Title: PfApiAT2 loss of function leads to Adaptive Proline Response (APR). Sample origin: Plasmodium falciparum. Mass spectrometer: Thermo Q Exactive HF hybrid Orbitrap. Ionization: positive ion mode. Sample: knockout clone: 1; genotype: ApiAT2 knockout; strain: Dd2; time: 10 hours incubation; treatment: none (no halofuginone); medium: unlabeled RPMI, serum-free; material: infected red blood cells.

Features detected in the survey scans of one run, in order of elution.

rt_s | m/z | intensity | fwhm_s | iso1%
493 | 127.050 | 3.6e5 | 7 | -
494 | 222.988 | 7.2e5 | 5 | -
494 | 332.075 | 3.2e5 | 4 | -
494 | 71.069 | 2.6e6 | 2 | -
495 | 191.982 | 1.3e6 | 4 | -
495 | 365.066 | 3.6e5 | 3 | -
495 | 249.108 | 2.4e6 | 4 | -
495 | 434.124 | 2.1e6 | 3 | 20
495 | 450.098 | 6.3e5 | 3 | -
495 | 328.085 | 6.2e5 | 3 | -
495 | 275.097 | 5.3e5 | 3 | -
495 | 329.027 | 3.6e5 | 2 | -
495 | 315.052 | 3.2e5 | 3 | -
495 | 158.922 | 2.9e5 | 4 | -
495 | 164.930 | 2.9e5 | 5 | -
495 | 313.053 | 1.8e6 | 3 | -
495 | 142.948 | 8.9e5 | 6 | -
495 | 412.142 | 7.8e5 | 3 | -
495 | 271.090 | 6.6e5 | 3 | -
495 | 571.169 | 4.8e5 | 2 | -
495 | 465.130 | 3.3e5 | 3 | -
495 | 561.143 | 2.8e5 | 3 | -
495 | 154.026 | 1.9e6 | 4 | -
495 | 381.040 | 3.4e5 | 3 | -
495 | 258.011 | 3.2e5 | 3 | -
496 | 446.080 | 2.8e5 | 3 | -
496 | 583.124 | 3.2e5 | 3 | -
496 | 77.038 | 2.6e5 | 4 | -
497 | 147.076 | 2.5e6 | 2 | -
497 | 241.095 | 8.0e5 | 3 | -
497 | 163.071 | 4.1e5 | 3 | -
497 | 312.191 | 3.7e5 | 5 | -
497 | 227.102 | 3.5e5 | 2 | -
497 | 250.111 | 3.0e5 | 4 | -
497 | 104.107 | 2.9e6 | 1 | -
497 | 368.116 | 9.4e5 | 3 | -
497 | 225.121 | 6.0e5 | 3 | -
497 | 505.162 | 5.9e5 | 2 | -
497 | 407.110 | 3.0e5 | 3 | -
497 | 130.159 | 2.6e6 | 5 | -
497 | 384.090 | 3.7e5 | 4 | -
497 | 354.096 | 3.3e5 | 5 | -
497 | 236.071 | 3.1e5 | 13 | -
497 | 156.042 | 2.6e5 | 5 | -
498 | 186.213 | 3.4e5 | 4 | -
498 | 214.099 | 3.2e5 | 6 | -
498 | 231.071 | 2.8e6 | 4 | 8
498 | 284.331 | 1.5e6 | 19 | -
498 | 385.128 | 1.3e6 | 4 | 15
498 | 217.107 | 3.2e5 | 3 | -
499 | 186.230 | 4.5e5 | 6 | -
499 | 223.111 | 2.9e5 | 3 | -
499 | 186.112 | 2.5e6 | 3 | -
499 | 206.140 | 1.7e6 | 7 | 14
499 | 439.153 | 1.4e6 | 3 | 23
499 | 455.127 | 1.3e6 | 3 | 22
499 | 234.108 | 6.1e5 | 3 | -
499 | 263.019 | 4.6e5 | 3 | -
499 | 125.084 | 4.6e5 | 7 | -
499 | 471.101 | 4.4e5 | 3 | -
499 | 186.213 | 4.2e5 | 5 | -
499 | 285.334 | 3.3e5 | 17 | -
499 | 403.182 | 2.9e5 | 4 | -
499 | 433.145 | 2.7e5 | 3 | -
499 | 230.140 | 2.6e5 | 5 | -
499 | 663.208 | 2.6e5 | 3 | -
499 | 188.105 | 1.3e6 | 4 | -
499 | 165.113 | 5.7e5 | 8 | -
499 | 647.235 | 5.0e5 | 3 | 31
500 | 417.171 | 5.3e5 | 3 | -
501 | 249.173 | 1.3e6 | 7 | -
501 | 83.060 | 3.9e5 | 2 | -
501 | 132.077 | 1.9e6 | 1 | -
501 | 214.079 | 4.0e5 | 8 | -
501 | 306.129 | 3.8e5 | 5 | -
501 | 214.081 | 2.7e5 | 2 | -
501 | 123.081 | 5.1e5 | 3 | -
501 | 189.114 | 4.8e5 | 4 | -
501 | 118.123 | 4.6e5 | 5 | -
502 | 247.177 | 9.5e5 | 6 | -
502 | 268.051 | 8.7e5 | 3 | -
502 | 230.095 | 7.1e5 | 3 | -
502 | 146.165 | 4.3e5 | 6 | -
502 | 393.306 | 3.9e5 | 2 | -
502 | 186.228 | 3.0e5 | 5 | -
502 | 214.100 | 3.5e5 | 3 | -
502 | 190.107 | 1.1e6 | 4 | -
502 | 123.081 | 5.5e5 | 2 | -
502 | 126.128 | 2.8e5 | 6 | -
503 | 186.213 | 3.5e5 | 2 | -
503 | 248.123 | 5.3e5 | 3 | -
503 | 214.078 | 3.0e5 | 1 | -
504 | 293.206 | 4.9e5 | 4 | -
504 | 90.977 | 3.3e5 | 5 | -
505 | 243.183 | 2.1e6 | 4 | -
505 | 103.798 | 2.5e5 | 2 | -
505 | 102.092 | 3.2e5 | 12 | -
506 | 207.206 | 1.7e6 | 3 | 14
506 | 244.186 | 3.1e5 | 2 | -
506 | 118.065 | 9.1e5 | 43 | -
506 | 423.317 | 7.3e5 | 2 | -
506 | 245.180 | 6.0e5 | 5 | -
506 | 132.071 | 4.3e5 | 3 | -
507 | 302.134 | 2.3e6 | 4 | 14
507 | 329.181 | 6.8e5 | 4 | -
507 | 133.074 | 9.4e5 | 4 | -
507 | 324.116 | 2.6e5 | 5 | -
508 | 263.146 | 9.4e5 | 3 | -
508 | 125.986 | 3.9e5 | 10 | -
508 | 239.106 | 2.0e6 | 31 | 10
508 | 136.048 | 1.9e6 | 4 | -
508 | 90.055 | 1.0e6 | 3 | -
508 | 285.128 | 9.6e5 | 2 | -
508 | 114.066 | 3.8e5 | 3 | -
508 | 318.165 | 7.0e5 | 4 | -
509 | 171.036 | 3.1e5 | 4 | -
509 | 343.197 | 2.2e6 | 3 | 21
509 | 152.022 | 7.2e5 | 5 | -
509 | 172.030 | 4.8e5 | 4 | -
509 | 191.125 | 2.6e5 | 2 | -
509 | 70.065 | 6.0e5 | 2 | -
509 | 414.234 | 3.0e5 | 3 | -
510 | 275.103 | 4.9e5 | 3 | -
510 | 159.076 | 3.0e5 | 4 | -
510 | 176.103 | 3.8e5 | 4 | -
510 | 186.212 | 3.7e5 | 2 | -
511 | 146.980 | 6.9e5 | 40 | -
511 | 253.121 | 1.6e6 | 4 | 12
511 | 291.077 | 9.0e5 | 3 | 11
511 | 118.086 | 8.6e5 | 3 | -
511 | 117.074 | 3.0e5 | 10 | -
511 | 75.100 | 7.0e5 | 6 | -
511 | 192.069 | 3.9e5 | 5 | -
511 | 214.079 | 3.4e5 | 8 | -
512 | 218.113 | 2.6e5 | 3 | -
512 | 213.048 | 8.2e5 | 6 | -
512 | 173.055 | 1.1e6 | 6 | 7
512 | 170.092 | 6.0e5 | 5 | -
512 | 70.065 | 5.5e5 | 11 | -
512 | 88.039 | 3.0e5 | 5 | -
512 | 331.649 | 2.6e5 | 5 | -
512 | 126.128 | 2.6e5 | 27 | -
512 | 102.128 | 1.3e6 | 17 | -
512 | 156.029 | 5.2e5 | 6 | -
513 | 214.100 | 3.6e5 | 21 | -
513 | 215.089 | 2.8e5 | 34 | -
514 | 186.213 | 4.6e5 | 5 | -
514 | 125.986 | 4.1e5 | 8 | -
514 | 198.053 | 2.5e6 | 4 | 8
514 | 219.145 | 1.3e6 | 4 | 10
514 | 182.079 | 9.5e5 | 4 | -
515 | 144.982 | 1.5e6 | 9 | -
515 | 118.086 | 1.0e6 | 4 | -
515 | 187.218 | 2.6e5 | 2 | 20
515 | 216.063 | 7.8e5 | 3 | 6
515 | 167.013 | 2.6e5 | 12 | -
516 | 186.228 | 3.6e5 | 15 | -
516 | 203.102 | 1.4e6 | 4 | 10
517 | 116.071 | 2.9e6 | 2 | -
517 | 173.092 | 2.8e6 | 3 | 9
517 | 163.133 | 2.0e6 | 30 | -
517 | 118.086 | 1.1e6 | 2 | -
517 | 123.081 | 6.7e5 | 17 | -
517 | 163.123 | 5.6e5 | 5 | -
517 | 186.213 | 5.1e5 | 8 | -
517 | 182.985 | 3.7e5 | 17 | -
517 | 104.071 | 2.6e5 | 9 | -
517 | 270.069 | 2.6e5 | 5 | -
518 | 144.982 | 1.3e6 | 3 | -
518 | 161.969 | 4.7e5 | 15 | -
518 | 128.019 | 8.8e5 | 1 | -
518 | 248.087 | 1.3e6 | 6 | 10
518 | 102.128 | 1.2e6 | 1 | -
518 | 139.988 | 5.0e5 | 13 | 9
518 | 140.996 | 5.0e5 | 15 | -
518 | 226.012 | 2.8e5 | 10 | -
519 | 124.087 | 2.4e6 | 4 | -
519 | 184.986 | 1.6e6 | 15 | 7
519 | 118.086 | 1.2e6 | 4 | -
519 | 140.961 | 3.2e5 | 33 | -
519 | 143.959 | 9.5e5 | 17 | -
519 | 145.954 | 4.0e5 | 13 | -
519 | 255.100 | 4.3e5 | 4 | -
520 | 102.128 | 1.2e6 | 1 | -
520 | 440.138 | 2.9e5 | 6 | -
520 | 276.155 | 4.2e5 | 3 | 11
520 | 181.988 | 3.2e5 | 24 | -
520 | 75.100 | 8.0e5 | 5 | -
520 | 359.155 | 5.2e5 | 4 | 15
520 | 82.537 | 3.8e5 | 1 | -
521 | 82.014 | 5.4e5 | 2 | -
522 | 116.071 | 1.9e6 | 6 | -
522 | 82.537 | 1.5e6 | 2 | -
522 | 94.045 | 1.9e6 | 1 | -
522 | 144.982 | 1.3e6 | 4 | -
522 | 123.081 | 7.6e5 | 3 | -
523 | 111.012 | 5.9e5 | 5 | -
523 | 291.976 | 5.4e5 | 5 | -
523 | 171.043 | 4.9e5 | 6 | -
523 | 94.545 | 2.5e5 | 1 | -
523 | 124.087 | 2.1e6 | 3 | -
523 | 111.010 | 2.1e6 | 3 | 8
523 | 192.062 | 1.4e6 | 8 | 13
523 | 102.128 | 1.3e6 | 6 | -
523 | 82.014 | 1.2e6 | 2 | -
523 | 203.007 | 5.8e5 | 8 | 15
523 | 186.230 | 4.8e5 | 20 | -
523 | 83.536 | 2.9e5 | 5 | -
523 | 154.036 | 2.7e5 | 6 | -
523 | 144.982 | 1.3e6 | 20 | -
523 | 91.542 | 2.8e5 | 4 | -
523 | 218.983 | 5.4e5 | 4 | -
523 | 94.545 | 3.7e5 | 3 | -
523 | 355.979 | 3.6e5 | 3 | -
524 | 146.030 | 1.9e6 | 4 | 4
524 | 82.014 | 1.4e6 | 4 | 12
524 | 100.024 | 7.3e5 | 5 | 15
524 | 301.150 | 6.2e5 | 4 | 13
524 | 83.037 | 2.8e5 | 2 | -
524 | 94.045 | 2.4e6 | 3 | -
524 | 82.537 | 1.9e6 | 4 | -
524 | 223.989 | 9.5e5 | 5 | 25
524 | 268.960 | 8.0e5 | 5 | 31
524 | 179.990 | 5.0e5 | 8 | 16
524 | 95.044 | 3.2e5 | 5 | -
524 | 239.016 | 3.1e5 | 6 | 28
524 | 114.559 | 3.0e5 | 4 | -
524 | 129.020 | 3.0e6 | 6 | 9
524 | 202.144 | 6.2e5 | 6 | 13
524 | 123.041 | 5.6e5 | 5 | -
524 | 286.958 | 3.3e5 | 4 | -
524 | 83.038 | 2.6e5 | 2 | -
524 | 200.973 | 2.8e5 | 4 | 22
525 | 412.710 | 3.5e5 | 4 | 54
525 | 225.986 | 2.7e5 | 3 | -
525 | 187.218 | 2.5e5 | 4 | -
526 | 146.030 | 1.2e6 | 3 | -
526 | 146.117 | 1.4e6 | 1 | -
526 | 129.066 | 5.1e5 | 3 | -
526 | 186.213 | 5.1e5 | 6 | 7
527 | 176.128 | 3.1e6 | 3 | 10
527 | 269.160 | 2.6e5 | 4 | -
527 | 166.053 | 3.1e5 | 5 | -
528 | 204.133 | 9.5e5 | 2 | -
528 | 206.127 | 1.1e6 | 4 | -
528 | 196.181 | 6.3e5 | 4 | -
528 | 186.149 | 3.6e5 | 4 | -
528 | 288.289 | 2.9e5 | 35 | -
528 | 257.141 | 5.1e5 | 6 | -
529 | 167.031 | 3.3e5 | 4 | -
529 | 205.120 | 5.5e5 | 4 | -
529 | 85.028 | 5.3e5 | 3 | -
529 | 186.213 | 4.4e5 | 6 | -
529 | 214.079 | 3.5e5 | 20 | -
529 | 124.087 | 1.4e6 | 4 | -
529 | 102.128 | 1.3e6 | 5 | -
529 | 145.049 | 8.2e5 | 4 | -
529 | 186.213 | 4.5e5 | 9 | -
530 | 256.639 | 1.6e6 | 6 | 9
530 | 118.086 | 1.3e6 | 9 | -
530 | 226.105 | 1.1e6 | 4 | 12
530 | 384.187 | 5.7e5 | 5 | -
530 | 242.078 | 3.8e5 | 4 | -
530 | 247.634 | 2.6e5 | 6 | -
531 | 125.986 | 1.8e6 | 2 | -
531 | 123.081 | 5.4e5 | 13 | 12
531 | 404.213 | 3.3e5 | 4 | -
531 | 186.228 | 3.6e5 | 4 | -
532 | 118.065 | 7.5e5 | 17 | -
533 | 128.019 | 1.9e6 | 4 | -
533 | 116.071 | 1.8e6 | 13 | -
533 | 368.229 | 5.6e5 | 5 | -
533 | 284.146 | 2.9e5 | 3 | -
533 | 70.065 | 2.9e5 | 2 | -
533 | 124.087 | 1.3e6 | 3 | -
534 | 541.298 | 2.9e5 | 5 | -
534 | 148.121 | 4.0e5 | 1 | -
534 | 214.080 | 3.8e5 | 38 | -
534 | 148.133 | 2.8e5 | 4 | -
534 | 462.232 | 2.6e5 | 5 | -
535 | 252.095 | 8.6e5 | 4 | 11
535 | 353.219 | 6.0e5 | 10 | -
535 | 168.099 | 4.4e5 | 3 | -
535 | 149.023 | 3.5e5 | 54 | -
535 | 261.088 | 2.9e5 | 4 | -
535 | 143.997 | 3.1e6 | 7 | 4
535 | 111.039 | 3.2e5 | 10 | -
535 | 185.023 | 5.8e5 | 12 | -
535 | 122.547 | 4.6e5 | 10 | -
535 | 129.979 | 2.7e5 | 10 | -
536 | 124.087 | 1.3e6 | 17 | -
536 | 244.129 | 1.1e6 | 4 | 15
536 | 214.917 | 5.2e5 | 7 | -
536 | 102.034 | 4.6e5 | 5 | -
536 | 255.944 | 4.5e5 | 6 | -
536 | 273.954 | 3.2e5 | 7 | -
536 | 104.107 | 2.8e6 | 6 | -
537 | 126.990 | 3.8e5 | 14 | -
537 | 128.019 | 8.2e5 | 5 | -
538 | 152.947 | 5.5e5 | 14 | -
538 | 193.973 | 2.7e5 | 13 | -
538 | 99.531 | 2.6e5 | 7 | -
538 | 232.928 | 5.2e5 | 8 | -
538 | 102.034 | 3.2e5 | 5 | -
539 | 248.149 | 9.9e5 | 5 | -
539 | 102.128 | 1.2e6 | 6 | -
539 | 208.039 | 5.1e5 | 13 | 10
539 | 118.065 | 7.5e5 | 6 | -
539 | 200.068 | 2.7e5 | 5 | -
540 | 213.123 | 1.1e6 | 9 | -
540 | 186.214 | 4.6e5 | 10 | -
540 | 143.997 | 2.3e6 | 9 | -
540 | 131.118 | 1.1e6 | 2 | -
540 | 164.116 | 4.0e5 | 5 | -
541 | 102.128 | 1.1e6 | 2 | -
541 | 184.094 | 6.1e5 | 6 | -
541 | 163.109 | 2.8e5 | 4 | -
541 | 142.026 | 1.4e6 | 4 | -
541 | 200.128 | 2.8e5 | 5 | 17
542 | 138.055 | 1.9e6 | 3 | 10
542 | 189.134 | 7.5e5 | 3 | 14
543 | 138.055 | 1.8e6 | 3 | 10
543 | 142.026 | 1.7e6 | 1 | -
543 | 104.107 | 2.1e6 | 4 | -
543 | 146.117 | 1.3e6 | 3 | -
543 | 186.213 | 4.4e5 | 7 | -
543 | 485.199 | 6.7e5 | 8 | -
544 | 140.068 | 2.3e6 | 3 | -
544 | 142.026 | 1.8e6 | 2 | -
544 | 164.008 | 3.4e5 | 19 | -
544 | 515.225 | 3.1e5 | 4 | -
545 | 118.081 | 9.7e5 | 6 | -
545 | 258.116 | 2.9e5 | 4 | -
545 | 84.960 | 2.3e6 | 2 | -
545 | 270.144 | 2.5e5 | 3 | -
545 | 142.026 | 2.2e6 | 1 | -
545 | 186.230 | 4.6e5 | 18 | -
546 | 118.082 | 1.9e6 | 1 | -
546 | 139.097 | 3.5e5 | 4 | -
546 | 202.144 | 2.8e5 | 5 | -
547 | 186.213 | 4.4e5 | 7 | -
547 | 215.089 | 3.4e5 | 25 | -
547 | 186.214 | 4.0e5 | 2 | -
547 | 141.071 | 4.0e5 | 6 | -
547 | 243.182 | 3.5e5 | 2 | -
547 | 309.137 | 2.7e5 | 6 | -
548 | 303.300 | 6.4e5 | 4 | -
548 | 273.121 | 5.9e5 | 4 | -
548 | 235.165 | 2.6e6 | 3 | 11
549 | 84.960 | 1.9e6 | 3 | -
549 | 186.229 | 4.3e5 | 7 | -
550 | 265.177 | 8.9e5 | 14 | -
550 | 255.145 | 7.0e5 | 4 | 15
551 | 186.213 | 4.3e5 | 3 | -
552 | 84.960 | 1.4e6 | 3 | -
552 | 186.213 | 4.5e5 | 6 | -
553 | 288.289 | 2.7e5 | 19 | -
553 | 123.081 | 2.5e5 | 7 | -
553 | 118.066 | 6.9e5 | 5 | -
553 | 274.103 | 3.5e5 | 5 | -
553 | 146.165 | 1.3e6 | 17 | -
553 | 75.100 | 4.7e5 | 3 | -
554 | 186.112 | 7.7e5 | 5 | -
554 | 186.230 | 5.2e5 | 12 | -
554 | 375.223 | 1.5e6 | 5 | 18
556 | 204.123 | 3.0e6 | 1 | -
556 | 146.117 | 2.1e6 | 1 | 9
556 | 156.042 | 1.9e6 | 1 | -
556 | 261.087 | 1.8e6 | 1 | -
556 | 146.165 | 1.6e6 | 2 | -
556 | 84.960 | 1.4e6 | 2 | -
556 | 124.087 | 1.3e6 | 7 | -
556 | 102.128 | 1.1e6 | 4 | -
556 | 187.107 | 8.6e5 | 1 | -
556 | 132.077 | 4.7e5 | 1 | -
556 | 130.086 | 4.5e5 | 1 | -
556 | 184.073 | 4.4e5 | 1 | -
556 | 70.065 | 4.3e5 | 2 | -
556 | 127.123 | 3.0e5 | 6 | -
557 | 335.063 | 4.6e5 | 10 | -
557 | 84.960 | 1.1e6 | 24 | -
557 | 118.065 | 6.9e5 | 4 | -
557 | 269.160 | 5.5e5 | 4 | -
557 | 365.210 | 2.6e5 | 4 | 31
557 | 144.102 | 2.6e6 | 2 | -
558 | 142.026 | 1.3e6 | 3 | -
558 | 104.107 | 1.3e6 | 4 | -
558 | 131.129 | 4.7e5 | 2 | -
559 | 70.065 | 3.3e5 | 3 | -
559 | 186.213 | 4.2e5 | 5 | -
559 | 349.230 | 2.6e6 | 4 | 11
559 | 125.986 | 2.4e6 | 3 | -
559 | 292.197 | 1.9e6 | 6 | 12
559 | 130.097 | 7.7e5 | 5 | -
559 | 450.212 | 3.6e5 | 4 | 27
559 | 123.081 | 2.7e5 | 75 | -
560 | 176.116 | 2.2e6 | 5 | 6
560 | 197.101 | 2.2e6 | 5 | 8
560 | 371.212 | 6.5e5 | 3 | -
560 | 131.129 | 5.4e5 | 2 | -
